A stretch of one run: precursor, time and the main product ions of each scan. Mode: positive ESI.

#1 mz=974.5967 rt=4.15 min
86.0489 3
136.0394 2
183.1184 1
229.1311 4
230.1339 2
245.0941 1
251.1190 4
284.1438 1
316.1319 2
320.1446 2
338.1930 2
364.2141 2
399.2194 1
463.2824 3
464.2865 1
467.3161 2
473.2698 1
483.2843 2
527.2826 5
528.2814 1
546.3320 2
547.3136 1
564.3361 3
620.3899 2
645.3964 3
663.4057 1
678.3484 4
679.3627 2
709.4344 2
734.4478 4
847.5358 2
970.4545 1
971.5522 3
972.4302 2
972.5462 5
974.5991 100

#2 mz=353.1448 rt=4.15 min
80.9843 4
95.9997 2
136.0728 2
137.0221 3
160.0450 2
161.0291 2
174.0585 2
189.0622 2
191.0442 2
202.0617 2
214.0614 2
240.0755 2
244.0721 2
252.0853 2
266.0985 2
267.1000 3
269.0706 2
270.1250 2
272.0725 2
279.0924 3
280.1124 2
294.0978 2
295.0754 2
295.1272 3
306.1390 2
308.1121 4
309.1415 3
310.1283 3
312.1067 2
334.0958 3
334.1306 3
335.1238 2
336.1024 3
351.1575 4
351.2054 2
353.1454 100

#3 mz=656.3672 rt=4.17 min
70.0138 15
86.0487 2
156.0679 3
183.1203 5
184.0776 6
217.1088 3
229.1317 100
230.1349 12
253.1326 3
281.1323 44
282.1351 8
428.2096 5
653.3628 2
654.2933 3
654.3422 3

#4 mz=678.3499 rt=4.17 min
86.0494 6
120.0417 6
136.0378 2
159.0579 2
180.0713 2
180.1071 2
182.0894 2
183.1186 4
195.0586 2
204.0751 2
205.0736 2
207.0882 7
211.1198 3
228.1460 4
229.1307 8
245.0914 3
282.1630 3
301.1314 2
307.1512 2
336.2371 2
381.2008 3
382.1636 2
422.1948 3
468.2088 3
473.2666 2
494.2691 2
495.2543 10
496.2565 3
565.2618 31
566.2683 9
567.2626 2
675.3625 5
676.2592 5
676.3272 4
676.3897 5
678.3510 100

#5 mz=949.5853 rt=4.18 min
86.0500 4
152.0725 4
225.1002 8
229.1311 2
263.1561 5
291.1541 3
293.1696 4
309.2045 3
310.1974 4
320.1458 5
338.1941 17
339.1954 3
393.2398 4
406.2618 6
437.2681 18
438.2720 2
516.3400 2
519.3509 12
520.3108 14
521.3101 3
538.3203 11
602.4278 2
619.3825 21
620.3923 5
630.4246 7
631.4280 3
632.4431 5
637.3924 6
708.4305 18
709.4312 6
821.5178 5
946.4877 3
946.5488 3
947.5274 10
947.5919 5
949.5850 100

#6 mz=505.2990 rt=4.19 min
86.0491 10
120.0408 5
132.0426 10
136.0392 4
150.0570 52
151.0612 4
158.0851 4
178.0569 35
179.0602 6
180.0754 4
180.1201 9
195.0614 15
208.1201 14
210.0993 4
216.1002 6
219.1268 11
236.1175 68
237.1207 6
247.1286 6
263.1594 8
264.1153 18
275.1211 14
291.1504 4
299.1800 7
321.2135 6
349.2111 100
350.2152 18
377.2074 8
395.2180 10
423.2441 4
446.2398 4
502.1792 5
502.2639 4
503.2079 7
503.2578 5
505.3050 8

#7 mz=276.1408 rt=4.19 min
80.9849 6
95.0039 4
95.0413 4
98.9318 6
105.0252 3
110.0173 13
124.0378 5
124.0750 6
133.0645 5
136.0390 4
137.0247 4
146.0227 3
146.0643 3
150.0552 4
162.0597 6
164.0765 5
166.0911 100
167.0950 13
171.0534 3
173.0735 4
174.0641 4
176.0766 4
186.0672 3
188.0407 5
188.0770 6
216.1125 5
219.0394 8
231.0700 4
244.1068 3
247.0743 7
256.1139 5
258.1232 4
274.0876 8
274.1456 5
274.2519 4
276.1392 9

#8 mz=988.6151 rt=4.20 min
86.0494 1
184.0772 1
211.1184 2
229.1326 1
277.1422 1
310.1959 1
320.1464 1
338.1929 1
390.2299 1
393.2424 1
394.2409 1
412.2531 1
452.2889 1
489.3082 1
549.3331 1
553.3439 1
570.3264 1
572.3319 1
582.3707 1
633.4042 1
634.4036 1
653.4160 1
671.4163 1
678.3462 2
679.3557 1
723.4517 1
724.4484 1
875.5248 2
876.5328 2
984.6187 5
985.4879 2
985.6298 7
986.4628 1
986.5301 2
986.6227 4
988.6143 100

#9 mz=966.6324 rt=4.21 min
211.1196 23
229.1321 11
239.1175 25
310.1967 48
352.2102 60
353.2148 9
371.2175 10
393.2403 68
394.2424 10
411.2511 44
412.2526 10
437.2685 10
451.2848 75
452.2921 16
492.3143 19
510.3275 12
534.3251 59
535.3342 14
552.3369 37
553.3423 10
581.3644 55
582.3690 16
633.3978 100
634.4022 37
635.4053 11
651.4091 37
694.4521 14
708.4302 10
722.4488 82
723.4528 32
825.5508 25
835.5392 19
963.5985 48
964.4609 10
964.5177 10
964.6052 34

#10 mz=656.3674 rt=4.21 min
70.0140 16
71.0172 2
86.0489 5
120.0416 2
156.0687 3
163.0067 3
171.1194 4
183.1220 5
195.0618 3
217.1104 2
229.1320 100
230.1359 12
249.1754 5
253.1334 4
261.1780 3
281.1316 48
282.1350 7
305.1703 3
428.2130 4
653.2533 2
653.2921 2
653.3331 4
654.2466 5
654.3322 5

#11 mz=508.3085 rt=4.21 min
86.0505 9
96.0003 7
120.0416 7
132.0442 4
150.0567 33
156.1427 4
158.0845 4
159.0579 7
166.0554 5
166.0912 5
178.0561 20
179.0598 5
180.1199 6
195.0603 44
202.0609 4
208.1191 10
216.0979 7
219.1244 9
236.1175 60
237.1196 7
238.1206 5
253.1719 4
264.1138 17
267.1550 5
275.1232 5
291.1539 4
299.1803 7
321.2157 6
349.2112 100
350.2154 21
377.2067 7
395.2205 9
505.2561 4
505.3089 5
506.2141 9
508.3115 34

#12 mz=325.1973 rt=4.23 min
82.0171 11
95.0042 2
95.9998 2
96.0359 4
136.0744 6
137.0259 2
138.0915 100
139.0950 8
166.0925 2
166.1258 3
173.0737 2
184.1035 2
186.0643 2
196.0480 2
214.0673 2
226.0656 3
238.0678 3
240.0804 2
251.1911 25
252.1968 4
266.0954 2
267.0911 3
281.0882 2
281.1297 2
282.0999 3
282.1335 3
284.1077 2
295.1860 8
296.1834 2
297.2007 45
298.2048 9
323.0877 3
323.1245 4
323.1599 4
325.2011 3

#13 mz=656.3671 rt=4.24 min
70.0139 15
86.0500 6
120.0409 7
140.1059 2
154.0903 3
156.0690 3
163.0066 4
165.0588 2
166.0554 2
171.1175 4
183.1199 5
195.0599 8
211.1190 3
229.1319 100
230.1339 17
243.0850 2
253.1343 4
261.1808 2
281.1319 47
282.1357 7
284.1398 2
300.1053 2
312.1442 2
314.1308 2
329.1694 3
334.2207 4
336.2410 4
342.1583 2
367.1656 4
400.2076 2
428.2093 5
429.2144 4
506.2254 4
653.3089 8
654.2508 6
654.3145 9

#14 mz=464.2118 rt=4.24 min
118.0261 5
136.0390 9
165.0232 4
182.0530 6
187.0582 100
188.0625 12
190.0580 4
193.1065 21
195.0598 4
199.0602 2
221.1042 16
222.1069 2
232.1133 2
236.1057 3
246.1272 5
255.1293 15
256.1323 2
283.1278 2
349.1984 3
351.2126 4
439.2172 5
462.1932 3
462.2344 3
462.2921 4
464.2137 31

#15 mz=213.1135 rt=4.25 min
94.0172 3
95.0037 5
105.0257 5
107.0196 6
115.0154 8
118.0166 4
121.0358 22
122.0238 3
122.0445 100
123.0472 11
134.0232 4
135.0541 7
141.0353 5
144.0462 6
145.0388 5
146.0227 4
154.0455 7
156.0456 4
157.0455 7
167.0264 6
167.0519 4
168.0523 7
169.0434 12
170.0490 7
171.0569 9
172.0637 5
183.0463 4
187.0962 4
193.0471 7
197.0486 4
197.0824 4
198.0571 7
199.0389 5
199.0744 4
211.0656 16
213.1138 39

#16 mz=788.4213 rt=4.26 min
80.9846 1
86.0484 4
136.0394 1
155.0522 1
166.0552 1
173.0621 3
183.1209 2
195.0605 2
204.0740 1
208.0688 1
211.1179 2
228.1466 2
229.1319 2
245.1039 1
279.1533 1
281.1333 1
309.1658 1
312.1131 1
364.2428 1
392.2458 2
393.2489 1
394.2383 1
446.1898 1
462.2549 1
476.2668 4
477.2719 1
505.3355 2
717.3813 12
718.3834 4
719.3894 1
785.3472 2
785.4053 2
786.2960 2
786.4109 3
786.4745 2
788.4210 100

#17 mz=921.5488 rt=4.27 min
86.0492 2
136.0391 2
183.1211 1
184.0800 1
228.1469 2
229.1315 3
267.1917 3
279.1195 1
309.1646 2
320.1456 3
321.1467 2
354.2221 3
369.2668 1
408.2391 2
467.3098 1
468.3226 2
469.3232 1
476.2647 2
491.2775 1
509.2913 2
520.2751 2
550.4144 1
562.3629 1
590.3509 2
592.3636 1
607.3086 2
608.3199 1
661.3925 1
679.4059 2
774.4834 5
775.4836 2
918.4094 2
918.5063 7
919.3634 2
919.5021 8
921.5511 100

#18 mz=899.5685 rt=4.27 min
86.0500 16
136.0403 6
155.0498 7
211.1194 3
216.0771 11
223.0840 3
229.1307 5
241.1336 14
320.1469 39
321.1473 6
326.2287 16
347.1330 4
354.2269 100
355.2319 19
397.1773 5
418.2206 3
433.2358 10
434.2358 3
467.3176 96
468.2198 9
468.3198 26
469.2212 3
469.3210 4
476.2667 5
483.2765 5
580.4064 25
581.3010 7
581.4127 9
582.3143 3
650.3346 3
652.3391 8
653.3315 3
896.3329 3
896.4850 6
897.3907 4
897.4874 9

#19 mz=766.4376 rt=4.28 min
86.0494 100
87.0540 9
120.0403 13
136.0391 10
154.0869 7
159.0594 10
182.0901 10
183.1199 7
199.1536 13
211.1227 8
229.1311 31
235.1610 8
255.1146 24
282.1644 24
283.1634 7
295.1478 8
310.1620 10
323.1787 9
327.2130 8
340.2123 21
353.2065 21
368.2077 64
369.2096 24
394.2219 8
399.2133 42
400.2130 12
405.2379 11
406.2394 7
476.2686 10
481.2928 10
512.3041 31
763.3004 10
763.3857 26
763.4271 25
764.3026 16
764.3901 26

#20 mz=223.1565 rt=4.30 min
83.0126 8
97.0321 3
110.0062 8
111.0138 100
112.0184 6
123.0156 3
124.0246 7
135.0521 2
137.0344 6
138.0436 8
151.0456 2
153.0693 67
154.0723 5
167.0854 4
177.0677 2
179.0860 2
180.0970 8
181.1037 18
195.0581 2
196.0715 2
208.1333 2
223.1576 25

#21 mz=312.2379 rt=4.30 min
80.9850 11
81.0217 17
91.0089 12
93.0240 28
95.0408 20
107.0082 9
107.0436 21
109.0583 14
119.0465 15
121.0612 20
123.0781 9
124.0737 12
125.0224 12
133.0649 11
137.0597 14
147.0829 17
149.0258 12
153.0211 15
161.0645 10
165.0966 9
166.1260 25
179.1123 25
180.1463 16
191.0779 19
202.0594 10
209.0922 100
224.0825 11
237.0911 12
254.0985 13
268.0787 9
270.0948 9
275.1820 17
277.1980 14
283.1833 27
295.2122 9
310.1266 14

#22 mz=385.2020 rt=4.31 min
80.9858 59
86.0478 13
95.0033 18
138.0193 11
157.0643 26
166.0563 12
167.0860 16
187.0496 12
192.1103 10
194.0876 18
194.1284 15
195.0580 12
196.0687 12
196.1051 11
201.0746 10
208.0901 15
215.0934 14
225.1370 18
226.0970 10
228.0784 19
230.0932 10
235.1214 10
236.0840 10
236.1301 10
237.1369 100
238.1412 11
241.1157 10
270.0953 11
303.1565 10
341.2079 19
356.1947 10
366.1617 11
368.1407 11
383.1335 12
383.1844 37
385.2012 36

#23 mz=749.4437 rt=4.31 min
86.0504 9
96.0005 4
120.0428 4
173.0599 4
207.1228 3
211.1199 4
228.1471 3
229.1335 7
235.1220 41
236.1250 4
239.1164 3
322.1627 3
324.2145 5
336.1747 3
338.2591 3
352.2115 17
353.2132 5
411.2585 4
412.2697 3
421.2410 3
435.2541 5
436.2551 3
465.3027 11
466.3048 5
485.2808 3
506.2906 6
523.2731 3
590.3547 3
636.3575 13
637.3624 5
746.2798 4
746.3644 6
747.3126 5
747.3682 6
747.4692 13
749.4474 100

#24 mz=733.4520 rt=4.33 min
86.0484 3
120.0410 3
136.0383 2
183.1191 2
195.0607 2
211.1190 2
220.1106 2
229.1331 3
235.1209 1
297.1638 2
299.1755 1
321.1660 2
335.2073 3
394.2202 1
418.2273 2
419.1444 1
420.1458 1
422.2211 1
462.2105 1
464.2669 2
469.2914 1
491.2794 2
507.2751 2
574.3552 2
602.3558 1
620.3616 12
621.3661 5
622.3778 2
730.3935 2
730.4220 3
730.4899 5
731.3176 3
731.3900 2
731.4224 3
731.4813 5
733.4506 100

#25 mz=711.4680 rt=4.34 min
86.0492 18
120.0416 8
136.0400 7
157.1021 6
183.0840 7
185.0995 8
186.1205 9
195.0605 9
198.1230 9
227.1547 8
245.1656 10
254.1309 12
272.1416 6
277.1358 9
297.1646 100
298.1665 12
299.1817 10
311.2194 21
335.2064 24
336.2117 7
368.2455 9
380.2408 6
396.2411 43
397.2396 9
398.2573 9
399.1244 7
399.1789 6
424.3092 11
467.2825 23
469.2950 9
600.3395 14
708.2894 7
708.3176 6
708.3724 11
708.3999 13
709.3943 9

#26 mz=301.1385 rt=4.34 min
80.9845 3
91.0104 7
95.0037 7
105.0261 3
118.0249 23
122.0208 3
145.0418 3
151.0395 3
158.0611 3
166.0462 4
175.0503 3
184.0802 3
187.0580 100
188.0593 17
190.0561 3
191.0563 3
192.0757 3
200.0785 3
202.0545 3
214.0625 3
215.0544 3
227.1025 3
228.0752 4
231.0634 4
240.0772 5
241.1060 3
253.1153 3
254.0957 3
256.1027 3
256.1454 3
258.0927 3
281.1255 3
299.0912 4
299.1259 4
299.1593 3
301.1385 23

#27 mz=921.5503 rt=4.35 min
155.0488 2
211.1909 6
223.1918 4
229.1332 2
267.1876 21
268.1923 4
309.1667 3
320.1454 5
321.1506 3
354.2289 2
355.2273 1
380.2784 2
394.2253 3
408.2401 2
412.2387 4
468.3178 2
483.2774 6
484.2802 2
491.2832 4
493.3715 5
509.2916 2
590.3517 3
596.3663 2
606.4624 4
607.3110 2
608.3080 1
608.3613 2
612.3385 3
613.3332 2
679.4037 1
774.4805 3
775.4794 2
918.5115 3
919.4257 2
919.5099 3
921.5502 100

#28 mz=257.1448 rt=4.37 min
79.0068 5
96.9946 12
98.9312 3
103.0112 10
105.0269 100
106.0298 8
108.9958 3
109.0343 11
111.0148 3
116.9467 5
123.0154 15
124.0246 37
125.0323 4
137.0345 42
138.0409 9
146.0257 3
153.0686 80
154.0706 7
160.0443 3
173.0777 6
174.0566 4
186.0624 3
187.0600 8
188.0736 3
189.0768 3
201.0762 3
212.0786 4
213.0802 3
214.0596 4
227.0921 4
228.1022 14
240.0795 3
241.0533 3
241.0807 3
255.0962 4
257.1449 52

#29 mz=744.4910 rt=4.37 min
72.0304 9
86.0498 3
157.1010 8
171.0821 3
185.1001 9
245.1657 9
295.1501 9
296.1524 2
313.1609 32
314.1682 5
316.2072 4
348.2157 2
366.2281 5
384.2379 10
385.2403 3
394.2241 46
395.2263 14
396.2328 3
412.2365 96
413.2390 20
414.2446 3
437.2670 3
461.3055 4
483.2764 100
484.2810 26
485.2826 4
523.2712 6
590.3525 6
592.3369 3
596.3674 14
597.3716 6
618.3463 4
636.3600 48
637.3660 5
705.4202 7
731.4374 4

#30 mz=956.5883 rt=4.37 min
86.0493 2
120.0417 2
183.1181 1
195.0587 1
225.0995 2
269.1686 2
297.1658 3
320.1442 5
352.2479 2
377.1740 3
393.2374 1
409.2237 2
410.2556 5
412.2440 2
433.2413 2
437.2611 1
465.3387 2
483.2823 2
520.3130 2
521.3173 2
522.3207 3
523.3486 4
524.3447 2
620.3859 2
636.4348 3
637.4394 1
646.3773 4
647.3891 2
690.4542 1
843.4932 2
844.5021 2
952.5626 7
953.5623 8
954.4908 3
954.5599 4
956.5880 100

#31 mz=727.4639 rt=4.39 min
72.0299 11
74.0100 3
86.0500 5
132.0650 2
136.0378 3
157.1006 12
171.0824 3
173.0974 2
185.1001 8
201.0962 3
225.1365 3
245.1647 8
284.1783 2
285.1632 5
295.1486 21
296.1524 4
313.1615 46
314.1640 8
316.2072 3
338.2542 3
366.2267 6
384.2397 10
388.2112 4
394.2244 66
395.2265 13
396.2334 3
398.2328 6
412.2365 100
413.2399 20
414.2410 4
416.2127 6
483.2765 75
484.2799 20
485.2825 3
487.2482 3
596.3671 4

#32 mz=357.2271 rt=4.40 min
80.9843 7
85.0174 10
86.0492 100
87.0529 9
95.0046 4
120.0428 5
121.0618 12
131.0463 4
132.0643 30
133.0679 5
134.0238 5
138.0909 50
145.0631 4
147.0471 4
151.0424 6
156.1058 4
159.0487 6
161.0273 5
172.0807 7
178.0587 5
184.1042 5
186.0562 5
198.1212 11
209.0574 5
216.1161 4
220.1113 5
225.0504 4
252.0820 5
256.0797 5
274.0923 4
282.1292 4
285.1801 13
310.1302 5
311.1202 4
331.1884 23
355.1755 4

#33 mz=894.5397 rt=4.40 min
86.0495 1
226.0932 1
320.1474 1
327.2123 2
328.2171 1
354.2291 1
398.2324 2
408.2401 1
440.3045 1
441.3087 2
442.3150 1
465.2673 1
467.3182 1
483.2825 1
535.3105 1
553.3999 1
554.3953 1
575.3395 5
576.3435 4
577.3494 1
578.3519 1
635.3724 1
747.4656 6
748.4694 2
749.4747 1
891.3773 1
891.4867 1
892.4464 1
892.5245 1
894.5398 100

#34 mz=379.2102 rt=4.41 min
86.0487 5
110.0198 16
111.0123 5
120.0428 7
125.0324 9
137.0245 8
151.0423 7
153.0182 5
153.0690 18
188.0445 6
189.0524 5
195.0686 5
201.0650 5
208.1174 5
209.1014 22
210.1044 11
218.1042 8
219.1061 8
220.1073 7
256.1168 6
266.1168 33
268.0758 5
275.1581 11
276.1608 5
292.1859 21
293.1889 33
294.1714 5
302.1708 17
303.1751 24
323.1109 5
359.2420 5
376.2492 57
377.1509 9
377.1990 8
377.2522 100
379.2137 37

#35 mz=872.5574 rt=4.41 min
86.0495 13
155.0488 6
214.1186 6
227.1520 3
299.2163 3
319.1622 2
320.1467 48
321.1492 7
327.2141 100
328.2172 15
329.2200 2
398.2326 4
412.3086 4
433.2375 8
440.3057 90
441.3084 22
442.3124 4
553.3953 22
554.3986 8

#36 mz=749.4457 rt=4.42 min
86.0488 1
96.0010 1
120.0419 1
136.0384 1
195.0601 1
235.1212 1
237.1390 1
281.1657 1
297.1650 1
319.1514 1
337.1640 1
338.2538 1
350.2334 1
398.2336 2
416.2086 1
418.2248 1
436.2408 1
437.2665 1
484.2785 1
487.2489 1
523.2687 2
590.3566 2
591.3597 1
592.3367 1
618.3497 1
636.3599 15
637.3607 6
638.3691 1
640.3384 1
705.4183 2
731.4390 2
746.3646 1
746.4559 2
747.3847 1
747.4503 1
749.4462 100

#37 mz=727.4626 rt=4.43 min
72.0302 9
86.0498 6
136.0391 7
157.1004 12
171.0813 4
185.0998 13
225.1349 4
245.1657 9
253.1331 3
272.1415 3
285.1655 5
295.1484 25
296.1522 4
311.2174 3
313.1611 49
314.1630 8
316.2082 5
338.2551 3
366.2242 4
384.2411 11
385.2424 4
388.2129 7
394.2239 65
395.2266 17
398.2329 7
412.2363 100
413.2391 27
414.2393 3
416.2094 10
483.2769 74
484.2817 20
485.2811 5
487.2486 7
596.3635 8
597.3702 3
725.3616 3

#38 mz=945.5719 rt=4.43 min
86.0503 1
309.1683 1
320.1476 1
327.2139 1
377.1729 1
408.2433 1
440.3100 1
491.2812 1
492.2897 1
510.2980 1
575.3325 1
590.3527 1
591.3587 2
592.3671 1
609.3706 1
679.4063 1
680.4120 1
681.4167 1
814.4693 1
832.4832 3
833.4912 1
834.4918 1
901.5452 1
942.5389 1
943.4965 1
943.5464 1
945.5714 100

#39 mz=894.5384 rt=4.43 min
86.0502 2
195.0589 2
216.0773 2
227.0801 1
275.1250 1
277.1749 1
311.1412 1
320.1459 3
321.1486 1
327.2114 2
328.2178 1
354.2272 3
389.2118 1
408.2417 1
440.3044 2
441.3078 1
465.2610 2
467.3129 3
477.2707 2
478.2780 1
479.2850 2
483.2785 2
510.2539 2
521.2654 2
564.3322 2
575.3387 3
576.3456 2
577.3437 1
635.3759 1
747.4648 5
748.4686 2
891.4103 1
891.5121 2
892.4462 3
892.5256 5
894.5395 100

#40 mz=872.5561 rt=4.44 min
86.0496 13
120.0415 2
136.0392 3
155.0475 5
183.1200 2
211.1203 2
214.1180 6
227.1530 6
228.1459 3
229.1311 2
299.2177 2
319.1637 4
320.1456 51
321.1497 10
325.1985 5
327.2144 100
328.2162 19
329.2152 2
398.2299 3
412.3098 3
433.2389 8
434.2431 3
438.2868 5
440.3049 90
441.3088 27
442.3138 3
477.2666 2
478.2906 2
553.3944 25
554.3964 9
555.4086 2
559.3265 2
869.4509 4
869.4930 5
870.4607 5
870.5090 4

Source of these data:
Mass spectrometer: impact HD
Sample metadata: extract: 50% methanol in water; run type: medium control; time: day 2; material: ground coffee culture extract
Data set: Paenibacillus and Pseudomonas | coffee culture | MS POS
